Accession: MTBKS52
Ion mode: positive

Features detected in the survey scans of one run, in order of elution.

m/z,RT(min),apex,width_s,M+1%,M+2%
811.532,17.40,1.2e1,4,-,-
358.256,17.40,1.1e1,3,-,-
594.597,17.41,5.2e1,3,-,-
534.492,17.41,3.3e1,5,-,-
602.566,17.41,3.2e1,9,-,-
660.643,17.41,2.7e1,8,-,-
528.542,17.41,1.5e1,6,-,-
146.981,17.42,4.2e1,5,-,-
313.235,17.42,3.3e1,11,-,-
646.632,17.42,3.3e1,10,-,-
112.085,17.42,1.7e1,4,-,-
424.376,17.42,1.2e1,4,-,-
385.291,17.43,3.3e1,3,-,-
445.328,17.43,3.1e1,5,-,-
265.963,17.43,2.8e1,8,-,-
684.635,17.43,2.4e1,5,-,-
352.354,17.44,5.9e1,3,-,-
547.503,17.44,3.5e1,4,-,-
399.316,17.44,2.6e1,5,-,-
550.528,17.45,4.5e1,22,-,-
648.638,17.45,3.1e1,11,-,-
642.586,17.45,2.6e1,8,-,-
572.534,17.45,2.1e1,4,-,-
473.348,17.45,1.8e1,4,-,-
102.088,17.45,1.3e1,5,-,-
578.560,17.45,5.1e1,13,-,-
576.537,17.45,4.9e1,4,48,-
568.573,17.45,4.6e1,6,-,-
646.620,17.45,3.9e1,13,-,-
549.513,17.45,2.2e1,4,-,-
535.494,17.45,1.8e1,4,-,-
617.593,17.45,1.6e1,4,-,-
662.649,17.46,3.2e1,12,-,-
751.525,17.46,3.0e1,9,-,-
429.328,17.46,2.1e1,3,-,-
647.637,17.46,2.1e1,11,-,-
182.979,17.46,2.0e1,6,-,-
518.466,17.46,1.7e1,6,-,-
622.622,17.47,5.5e1,20,48,-
385.296,17.47,3.1e1,4,-,-
487.355,17.47,3.0e1,6,-,-
141.961,17.47,2.9e1,18,-,-
690.677,17.47,2.3e1,8,-,-
686.199,17.48,5.6e1,6,-,-
594.589,17.48,5.4e1,12,-,-
636.644,17.48,4.6e1,9,-,-
146.984,17.48,4.5e1,10,-,-
608.607,17.48,4.1e1,4,61,-
714.239,17.48,1.3e1,3,-,-
215.125,17.48,1.3e1,3,-,-
552.552,17.49,4.4e1,14,-,-
326.351,17.49,3.8e1,4,-,-
560.523,17.49,2.4e1,5,-,-
933.499,17.49,1.5e1,4,-,-
764.521,17.50,5.1e1,2,-,-
904.518,17.50,4.9e1,4,-,-
610.628,17.50,3.6e1,10,-,-
607.604,17.50,3.2e1,5,-,-
526.528,17.50,3.2e1,10,-,-
452.411,17.50,1.8e1,7,-,-
700.216,17.50,5.5e1,8,52,-
445.312,17.50,4.2e1,6,-,-
579.553,17.50,2.3e1,8,-,-
713.233,17.50,2.1e1,7,-,-
633.621,17.50,2.0e1,4,-,-
634.614,17.51,5.3e1,3,-,-
538.531,17.51,3.8e1,6,-,-
581.581,17.51,3.0e1,8,-,-
510.494,17.51,2.3e1,4,-,-
631.609,17.51,2.2e1,5,-,-
666.690,17.51,1.6e1,3,-,-
643.607,17.51,1.2e1,2,-,-
687.199,17.52,3.6e1,5,-,-
371.277,17.52,2.5e1,10,-,-
585.453,17.52,2.2e1,4,-,-
498.384,17.52,1.6e1,4,-,-
136.020,17.52,1.4e1,6,-,-
540.547,17.53,3.5e1,9,40,-
413.262,17.53,2.6e1,3,-,-
649.650,17.53,2.1e1,4,-,-
501.384,17.53,1.7e1,6,-,-
547.480,17.53,1.1e1,5,-,-
595.597,17.54,2.8e1,4,-,-
623.633,17.54,2.7e1,5,-,-
620.603,17.55,5.1e1,8,40,-
590.567,17.55,4.1e1,4,-,-
596.605,17.55,4.0e1,5,-,-
401.290,17.55,3.8e1,10,-,-
112.090,17.55,2.8e1,5,-,-
498.508,17.55,1.8e1,5,-,-
661.458,17.56,4.4e1,5,-,-
576.545,17.56,3.8e1,8,-,-
112.086,17.56,2.7e1,5,-,-
551.535,17.56,1.9e1,10,-,-
575.407,17.56,1.6e1,7,-,-
525.510,17.56,1.5e1,4,-,-
559.461,17.56,1.2e1,4,-,-
182.191,17.56,6.1e1,17,-,-
564.541,17.56,4.6e1,12,-,-
560.515,17.56,2.7e1,5,-,-
410.341,17.56,2.0e1,3,-,-
589.566,17.56,1.2e1,3,-,-
567.568,17.57,2.6e1,4,-,-
158.967,17.57,2.2e1,5,-,-
359.250,17.57,1.8e1,5,-,-
633.609,17.57,1.8e1,3,-,-
670.621,17.57,1.6e1,4,-,-
634.626,17.58,5.0e1,7,-,-
691.500,17.58,3.9e1,5,-,-
102.128,17.58,3.8e1,17,-,-
399.303,17.59,3.0e1,7,-,-
385.295,17.59,3.0e1,6,-,-
623.621,17.59,2.6e1,4,-,-
544.483,17.59,1.5e1,4,-,-
357.260,17.60,4.7e1,6,-,-
413.274,17.60,4.2e1,2,-,-
313.232,17.60,4.2e1,4,-,-
145.988,17.60,3.3e1,5,-,-
533.364,17.60,1.9e1,7,-,-
147.989,17.60,1.8e1,3,-,-
651.663,17.60,1.6e1,4,-,-
1004.244,17.60,1.1e1,5,-,-
691.519,17.61,4.6e1,5,-,-
265.964,17.61,5.8e1,11,-,-
562.527,17.61,4.4e1,3,42,-
636.650,17.61,4.0e1,5,-,-
313.238,17.61,4.0e1,13,-,-
129.990,17.61,3.9e1,18,-,-
605.584,17.61,2.0e1,6,-,-
686.211,17.61,1.1e1,3,-,-
524.525,17.62,2.9e1,4,-,-
664.659,17.62,2.4e1,5,-,-
281.932,17.62,1.2e1,5,-,-
430.917,17.63,3.3e1,7,-,-
692.530,17.63,2.0e1,5,-,-
498.892,17.63,1.9e1,6,-,-
649.463,17.63,1.6e1,4,-,-
960.579,17.63,1.4e1,4,-,-
273.165,17.64,3.2e1,9,-,-
591.563,17.64,2.0e1,4,-,-
401.937,17.64,1.5e1,5,-,-
556.570,17.64,1.4e1,5,-,-
617.570,17.64,1.4e1,7,-,-
519.454,17.64,1.2e1,6,-,-
102.092,17.64,1.1e1,6,-,-
610.629,17.65,4.4e1,6,-,-
553.551,17.65,2.6e1,10,-,-
628.585,17.65,2.3e1,7,-,-
401.943,17.65,1.8e1,7,-,-
197.977,17.65,1.3e1,4,-,-
638.651,17.66,2.4e1,6,-,-
615.568,17.66,1.8e1,4,-,-
608.606,17.67,5.0e1,9,-,-
594.607,17.67,4.2e1,2,-,-
624.644,17.67,3.1e1,6,-,-
781.186,17.67,2.2e1,4,-,-
959.579,17.67,2.1e1,7,-,-
410.349,17.67,1.8e1,5,-,-
603.562,17.67,1.8e1,8,-,-
544.496,17.67,1.3e1,4,-,-
485.373,17.67,1.0e1,4,-,-
562.534,17.67,3.4e1,3,-,-
630.587,17.67,3.3e1,3,-,-
763.509,17.67,2.4e1,3,-,-
569.582,17.67,2.0e1,4,-,-
684.639,17.67,1.6e1,4,-,-
648.639,17.68,4.0e1,13,-,-
443.325,17.68,2.8e1,3,-,-
708.506,17.68,2.3e1,6,-,-
380.346,17.68,2.1e1,4,-,-
632.612,17.69,3.6e1,7,-,-
538.525,17.69,3.4e1,5,-,-
551.531,17.69,2.5e1,5,-,-
555.562,17.69,1.8e1,5,-,-
646.625,17.70,3.9e1,4,-,-
662.645,17.70,3.6e1,4,-,-
574.537,17.70,3.4e1,9,-,-
158.964,17.70,3.2e1,8,-,-
581.571,17.70,2.5e1,7,-,-
366.324,17.70,2.5e1,7,-,-
518.447,17.70,1.5e1,3,-,-
703.552,17.70,1.3e1,4,-,-
547.384,17.70,1.3e1,4,-,-
236.980,17.70,1.3e1,3,-,-
576.535,17.71,3.4e1,4,-,-
658.615,17.71,2.4e1,5,-,-
709.509,17.71,2.0e1,7,-,-
576.549,17.72,4.3e1,3,-,-
413.271,17.72,3.9e1,6,-,-
524.509,17.72,3.6e1,8,-,-
406.327,17.72,3.3e1,5,-,-
401.289,17.72,3.2e1,5,-,-
676.660,17.72,2.7e1,6,-,-
628.565,17.72,2.2e1,7,-,-
572.451,17.72,2.1e1,4,-,-
586.510,17.72,2.0e1,4,-,-
543.471,17.72,1.5e1,4,-,-
564.549,17.72,4.6e1,7,-,-
568.579,17.72,3.9e1,4,-,-
582.595,17.72,3.9e1,6,-,-
616.579,17.72,3.2e1,4,-,-
588.549,17.72,2.9e1,6,-,-
623.631,17.72,2.2e1,7,-,-
484.477,17.72,2.0e1,5,-,-
635.638,17.72,2.0e1,6,-,-
695.491,17.72,1.6e1,3,-,-
721.498,17.72,1.4e1,6,-,-
554.563,17.73,3.9e1,10,-,-
593.582,17.73,2.6e1,3,-,-
642.585,17.73,2.5e1,5,-,-
619.608,17.73,2.2e1,5,-,-
620.602,17.74,4.7e1,4,-,-
604.577,17.74,4.5e1,20,-,-
538.536,17.74,4.4e1,12,51,-
594.587,17.74,3.9e1,4,-,-
540.543,17.74,3.4e1,13,-,-
399.303,17.74,2.7e1,4,-,-
546.498,17.74,2.3e1,8,-,-
705.501,17.74,1.9e1,4,-,-
136.023,17.74,1.5e1,4,-,-
364.330,17.74,1.0e1,5,-,-
567.567,17.75,2.6e1,10,-,-
394.361,17.75,2.1e1,7,-,-
597.612,17.75,1.8e1,2,-,-
658.498,17.75,1.5e1,4,-,-
500.516,17.75,1.3e1,4,-,-
621.619,17.76,2.6e1,4,-,-
526.532,17.76,2.4e1,4,-,-
542.570,17.76,2.2e1,5,-,-
357.263,17.77,4.4e1,4,-,-
610.621,17.77,4.1e1,3,-,-
587.521,17.77,2.0e1,3,-,-
663.654,17.77,1.6e1,6,-,-
470.484,17.77,9.1e0,3,-,-
636.637,17.78,3.7e1,9,-,-
147.935,17.78,1.5e1,3,-,-
634.623,17.78,5.3e1,5,-,-
648.644,17.79,3.9e1,4,-,-
547.503,17.79,1.3e1,4,-,-
284.914,17.82,5.6e1,4,-,-
201.979,17.83,5.2e1,2,-,-
422.787,17.83,4.4e1,3,-,-
124.961,17.83,3.6e1,5,-,-
516.738,17.83,3.0e1,4,-,-
195.995,17.83,2.9e1,4,-,-
158.005,17.83,4.6e1,3,-,-
358.814,17.84,5.3e1,6,-,-
126.967,17.84,4.4e1,4,-,-
283.911,17.85,3.2e1,4,-,-
130.008,17.85,3.2e1,7,-,-
392.773,17.86,1.8e1,4,-,-
244.885,17.87,1.9e1,3,-,-
341.813,17.88,6.1e1,3,-,-
313.820,17.88,5.5e1,4,-,-
429.754,17.88,3.6e1,3,-,-
212.885,17.88,2.3e1,3,-,-
139.468,17.88,1.7e1,4,-,-
394.772,17.88,1.3e1,4,-,-
354.834,17.89,4.4e1,5,-,-
293.864,17.89,3.8e1,5,-,-
312.817,17.89,2.3e1,3,-,-
240.892,17.89,1.3e1,3,-,-
133.929,17.89,5.5e1,2,-,-
255.915,17.89,2.1e1,5,-,-
178.993,17.89,1.4e1,4,-,-
567.614,17.89,1.1e1,3,-,-
203.967,17.90,2.8e1,2,-,-
490.800,17.90,2.5e1,3,-,-
391.780,17.90,2.0e1,3,-,-
140.998,17.91,2.5e1,3,-,-
112.961,17.93,5.8e1,17,-,-
165.983,17.93,4.6e1,5,-,-
149.955,17.93,4.3e1,11,-,-
271.894,17.93,3.0e1,4,-,-
163.989,17.93,3.0e1,5,-,-
466.803,17.93,9.3e0,4,-,-
112.957,17.94,5.1e1,5,-,-
299.900,17.94,4.4e1,5,-,-
140.956,17.94,3.0e1,4,-,-
451.792,17.94,2.1e1,3,-,-
199.987,17.94,3.2e1,4,-,-
144.983,17.94,2.8e1,14,-,-
153.003,17.94,2.1e1,9,-,-
195.989,17.94,1.4e1,8,-,-
117.962,17.94,1.2e1,4,-,-
156.968,17.95,4.5e1,13,-,-
494.806,17.95,3.9e1,7,26,-
260.877,17.95,3.4e1,6,-,-
148.468,17.95,1.4e1,4,-,-
455.785,17.95,1.3e1,3,-,-
111.525,17.95,1.3e1,4,-,-
105.960,17.95,1.2e1,5,-,-
131.974,17.96,2.5e1,9,-,-
145.935,17.97,4.1e1,10,-,-
480.715,17.97,2.5e1,3,-,-
127.965,17.97,2.0e1,7,-,-
145.982,17.97,9.7e0,4,-,-
259.887,17.98,4.4e1,5,-,-
185.920,17.98,1.9e1,3,-,-
136.464,17.98,1.6e1,11,-,-
103.958,17.98,1.0e1,7,-,-
512.824,17.99,3.8e1,11,-,-
110.520,17.99,3.4e1,10,-,-
404.795,17.99,2.0e1,5,-,-
230.873,17.99,1.6e1,6,-,-
137.964,17.99,1.1e1,5,-,-
407.791,18.00,1.1e1,6,-,-
391.259,18.00,1.1e1,6,-,-
140.963,18.00,2.9e1,4,-,-
271.896,18.00,2.1e1,3,-,-
102.015,18.00,1.3e1,8,-,-
139.963,18.01,6.1e1,4,-,-
261.877,18.02,1.7e1,8,-,-
247.869,18.02,1.2e1,5,-,-
332.809,18.02,1.1e1,4,-,-
186.420,18.02,9.1e0,3,-,-
217.859,18.03,1.6e1,11,-,-
134.474,18.04,9.1e0,6,-,-
406.786,18.05,2.1e1,5,-,-
275.893,18.05,6.2e1,2,-,-
276.901,18.05,2.8e1,6,-,-
597.646,18.05,1.7e1,6,-,-
206.431,18.05,1.1e1,5,-,-
180.989,18.06,1.8e1,4,-,-
201.869,18.06,1.1e1,3,-,-
425.783,18.06,1.0e1,4,-,-
259.890,18.07,5.1e1,8,-,-
481.716,18.07,1.1e1,4,-,-
510.826,18.07,1.0e1,3,-,-
125.472,18.08,1.3e1,4,-,-
108.966,18.08,1.2e1,7,-,-
421.810,18.08,1.1e1,4,-,-
129.955,18.09,1.3e1,7,-,-
160.970,18.09,1.1e1,5,-,-
256.888,18.10,3.2e1,6,-,-
117.937,18.10,2.1e1,8,-,-
305.904,18.10,1.5e1,4,-,-
223.985,18.10,1.2e1,6,-,-
124.958,18.11,1.2e1,5,-,-
131.972,18.11,2.2e1,5,-,-
140.960,18.11,1.8e1,5,-,-
275.893,18.12,3.5e1,3,-,-
260.883,18.12,3.1e1,6,-,-
285.888,18.12,2.1e1,3,-,-
127.456,18.13,1.2e1,4,-,-
453.788,18.14,3.4e1,6,-,-
213.886,18.14,1.2e1,9,-,-
125.469,18.15,1.2e1,5,-,-
115.966,18.16,3.4e1,6,-,-
244.870,18.16,3.3e1,8,-,-
276.901,18.16,2.7e1,5,-,-
480.728,18.16,2.6e1,3,-,-
304.897,18.16,2.6e1,6,-,-
112.961,18.17,3.4e1,8,-,-
291.870,18.17,1.7e1,5,-,-
408.791,18.19,6.2e1,13,-,-
145.934,18.19,4.0e1,10,-,-
238.376,18.19,1.2e1,4,-,-
112.019,18.20,2.0e1,7,-,-
275.892,18.21,2.4e1,4,-,-
235.873,18.21,1.3e1,6,-,-
581.655,18.22,1.0e1,3,-,-
112.957,18.23,2.7e1,5,-,-
509.722,18.23,1.8e1,3,-,-
163.950,18.23,1.0e1,3,-,-
117.934,18.25,2.6e1,8,-,-
171.998,18.25,2.2e1,8,-,-
420.794,18.25,1.0e1,5,-,-
135.948,18.26,9.5e0,5,-,-
142.963,18.27,6.1e1,19,-,-
129.957,18.27,1.1e1,4,-,-
277.865,18.27,1.0e1,6,-,-
193.930,18.29,1.3e1,6,-,-
137.968,18.32,1.5e1,4,-,-
114.972,18.34,4.3e1,7,-,-
145.931,18.35,3.5e1,9,-,-
100.506,18.35,1.8e1,3,-,-
247.865,18.35,1.8e1,7,-,-
143.963,18.37,5.8e1,8,-,-
244.876,18.37,2.2e1,5,-,-
112.958,18.38,2.5e1,4,-,-
149.954,18.38,1.1e1,7,-,-
111.023,18.38,1.9e1,11,-,-
100.933,18.38,1.3e1,5,-,-
261.867,18.38,1.1e1,3,-,-
158.006,18.40,1.3e1,4,-,-
241.882,18.43,2.5e1,5,-,-
163.946,18.43,1.6e1,8,-,-
100.510,18.43,1.1e1,6,-,-
145.935,18.44,4.4e1,4,-,-
408.783,18.44,3.2e1,5,-,-
146.938,18.44,2.2e1,10,-,-
139.970,18.45,5.4e1,5,-,-
276.904,18.45,1.2e1,5,-,-
107.955,18.47,1.4e1,7,-,-
108.964,18.47,9.1e0,6,-,-
182.977,18.48,4.1e1,3,-,-
287.891,18.48,1.8e1,4,-,-
259.879,18.48,1.7e1,5,-,-
154.968,18.49,2.2e1,3,-,-
